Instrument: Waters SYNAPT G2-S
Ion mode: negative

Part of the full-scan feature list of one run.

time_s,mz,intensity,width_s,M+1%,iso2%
580,157.955,1.1e2,13,-,-
581,209.079,1.9e2,17,-,-
581,222.840,1.6e2,23,-,-
581,357.161,1.0e2,10,-,-
584,121.029,2.2e2,10,-,-
584,865.500,2.1e2,24,-,-
584,316.948,2.0e2,25,-,-
584,180.972,1.5e2,20,-,-
585,258.995,2.2e2,5,-,-
585,551.250,1.7e2,8,-,-
585,143.036,1.2e2,15,-,-
585,230.979,1.2e2,8,-,-
585,166.956,1.1e2,7,-,-
585,135.066,9.1e1,10,-,-
586,124.052,2.0e2,11,-,-
587,435.251,1.8e2,7,-,-
587,339.128,1.0e2,8,-,-
587,145.923,8.3e1,4,-,-
589,349.002,2.0e2,26,-,-
589,860.591,1.7e2,8,-,-
589,139.944,1.4e2,8,-,-
589,194.973,1.2e2,9,-,-
590,191.952,1.5e2,13,-,-
590,257.026,9.7e1,5,-,-
591,141.940,2.3e2,9,-,-
591,369.175,2.0e2,10,-,-
591,438.956,1.9e2,11,-,-
591,157.012,1.7e2,18,-,-
591,218.853,1.6e2,17,-,-
591,164.939,1.6e2,18,-,-
591,401.000,1.4e2,17,-,-
592,158.047,1.4e2,18,-,-
593,613.395,2.0e2,12,-,-
593,837.587,1.8e2,9,-,-
593,320.935,1.1e2,15,-,-
595,860.578,2.4e2,21,-,-
595,178.955,1.5e2,8,-,-
595,328.130,1.4e2,8,-,-
595,596.291,1.1e2,7,-,-
596,133.051,2.2e2,26,-,-
596,222.941,1.9e2,10,-,-
596,339.194,1.6e2,10,-,-
596,180.973,1.4e2,8,-,-
596,116.027,1.3e2,5,-,-
597,213.013,1.1e2,21,-,-
598,299.259,2.0e2,15,-,-
598,103.014,1.1e2,11,-,-
599,379.269,2.4e2,13,-,-
599,860.590,2.1e2,7,-,-
599,377.244,1.5e2,14,-,-
599,196.966,1.4e2,34,-,-
599,198.865,1.4e2,8,-,-
599,163.062,1.3e2,10,-,-
600,555.287,1.8e2,12,-,-
600,344.153,1.6e2,20,-,-
600,339.165,1.6e2,21,-,-
600,344.851,1.5e2,7,-,-
601,571.285,2.0e2,10,-,-
601,369.171,2.0e2,16,-,-
601,195.037,2.0e2,7,-,-
601,160.018,9.5e1,6,-,-
602,142.940,1.1e2,15,-,-
603,409.236,2.4e2,6,-,-
603,222.943,1.5e2,28,-,-
604,435.206,2.1e2,10,-,-
604,322.047,1.3e2,8,-,-
606,572.296,9.7e1,13,-,-
606,596.295,9.2e1,8,-,-
607,145.924,1.7e2,10,-,-
607,200.850,1.3e2,11,-,-
607,862.580,1.2e2,7,-,-
607,435.247,1.1e2,6,-,-
608,489.156,2.4e2,10,-,-
608,551.132,1.8e2,7,-,-
608,264.934,1.2e2,11,-,-
609,864.608,1.9e2,5,-,-
609,128.928,1.4e2,18,-,-
609,166.954,1.4e2,22,-,-
609,325.188,1.0e2,10,-,-
610,193.087,2.0e2,24,-,-
610,791.386,1.8e2,11,-,-
610,235.101,1.4e2,9,-,-
610,214.967,1.2e2,11,-,-
611,382.181,1.7e2,8,-,-
611,139.944,1.2e2,12,-,-
612,133.052,1.7e2,21,-,-
612,367.155,1.7e2,15,-,-
612,135.894,1.5e2,26,-,-
612,257.027,1.0e2,13,-,-
613,274.886,2.1e2,21,-,-
613,248.973,2.0e2,22,-,-
613,316.948,1.2e2,12,-,-
614,147.067,2.3e2,22,-,-
614,904.573,2.1e2,7,-,-
614,349.002,1.6e2,15,-,-
614,433.191,1.5e2,17,-,-
614,100.925,1.2e2,10,-,-
614,138.945,1.1e2,14,-,-
615,344.154,2.2e2,7,-,-
615,101.933,2.0e2,34,-,-
615,874.601,1.4e2,6,-,-
615,233.975,1.4e2,14,-,-
615,300.810,1.3e2,13,-,-
615,192.955,9.6e1,7,-,-
617,379.268,2.0e2,23,-,-
617,936.504,1.1e2,9,-,-
618,103.015,1.4e2,6,-,-
619,244.975,2.2e2,34,-,-
619,214.860,2.2e2,4,-,-
619,908.512,2.0e2,11,-,-
620,178.955,1.9e2,25,-,-
620,401.001,1.9e2,15,-,-
620,166.953,1.7e2,15,-,-
620,238.815,1.6e2,23,-,-
620,129.975,1.4e2,11,-,-
620,354.144,1.2e2,22,-,-
620,353.162,1.2e2,11,-,-
621,286.989,1.9e2,14,-,-
621,157.051,1.3e2,7,-,-
621,178.051,1.0e2,7,-,-
622,184.949,2.2e2,27,-,-
622,595.288,1.8e2,34,-,-
622,341.179,1.4e2,10,-,-
623,166.956,2.0e2,22,-,-
623,164.939,1.8e2,9,-,-
624,433.186,2.2e2,21,-,-
624,491.353,1.7e2,6,-,-
624,158.047,1.7e2,17,-,-
624,194.972,1.3e2,23,-,-
624,236.961,1.3e2,11,-,-
624,192.950,9.2e1,4,-,-
625,179.949,1.3e2,9,-,-
626,391.225,2.0e2,6,-,-
626,378.013,1.7e2,14,-,-
626,126.928,1.4e2,10,-,-
626,344.149,1.2e2,14,-,-
626,184.927,8.0e1,10,-,-
628,453.395,1.9e2,11,-,-
629,501.227,1.5e2,9,-,-
629,342.145,1.0e2,6,-,-
630,180.972,2.1e2,20,-,-
630,280.974,2.1e2,49,-,-
630,201.907,1.5e2,9,-,-
630,353.165,1.4e2,19,-,-
630,109.040,1.3e2,7,-,-
630,117.020,1.3e2,11,-,-
631,196.968,1.8e2,16,-,-
631,160.018,1.7e2,10,-,-
631,200.995,1.5e2,9,-,-
631,214.966,1.3e2,12,-,-
632,152.940,2.0e2,12,-,-
632,193.086,1.5e2,10,-,-
632,339.201,1.4e2,13,-,-
632,196.985,1.2e2,11,-,-
633,198.950,1.8e2,9,-,-
633,321.210,1.6e2,23,-,-
633,382.175,1.4e2,7,-,-
633,508.278,9.1e1,13,-,-
634,172.063,2.4e2,38,-,-
634,146.965,2.1e2,12,-,-
635,306.822,2.0e2,7,-,-
635,116.025,1.7e2,26,-,-
635,267.143,1.4e2,8,-,-
636,211.965,2.3e2,36,-,-
636,274.884,2.1e2,29,-,-
636,148.051,1.9e2,47,-,-
637,422.986,2.4e2,8,-,-
637,777.563,2.2e2,23,-,-
639,874.601,1.9e2,16,81,-
639,164.940,1.9e2,15,-,-
639,235.101,1.6e2,17,-,-
639,186.113,1.3e2,16,-,-
640,197.962,1.3e2,11,-,-
641,344.155,1.7e2,25,-,-
641,122.035,1.5e2,19,-,-
641,434.236,1.1e2,7,-,-
641,175.955,1.1e2,9,-,-
641,269.044,7.8e1,6,-,-
642,920.538,1.9e2,19,-,-
642,325.184,1.5e2,34,-,-
642,349.002,1.4e2,12,-,-
642,423.987,9.6e1,9,-,-
643,320.936,1.9e2,15,-,-
643,184.984,1.5e2,5,-,-
643,297.152,8.0e1,9,-,-
644,206.964,1.4e2,19,-,-
645,378.011,2.2e2,7,-,-
645,133.052,2.1e2,31,-,-
645,209.078,1.9e2,25,-,-
646,599.319,2.0e2,34,-,-
646,178.051,2.0e2,25,-,-
646,161.083,1.4e2,13,-,-
646,126.929,1.1e2,8,-,-
647,152.939,2.0e2,16,-,-
647,483.274,1.2e2,22,-,-
648,128.928,1.0e2,12,-,-
648,681.531,8.5e1,15,-,-
650,936.503,1.3e2,9,-,-
650,101.933,1.2e2,15,-,-
650,186.114,1.1e2,8,-,-
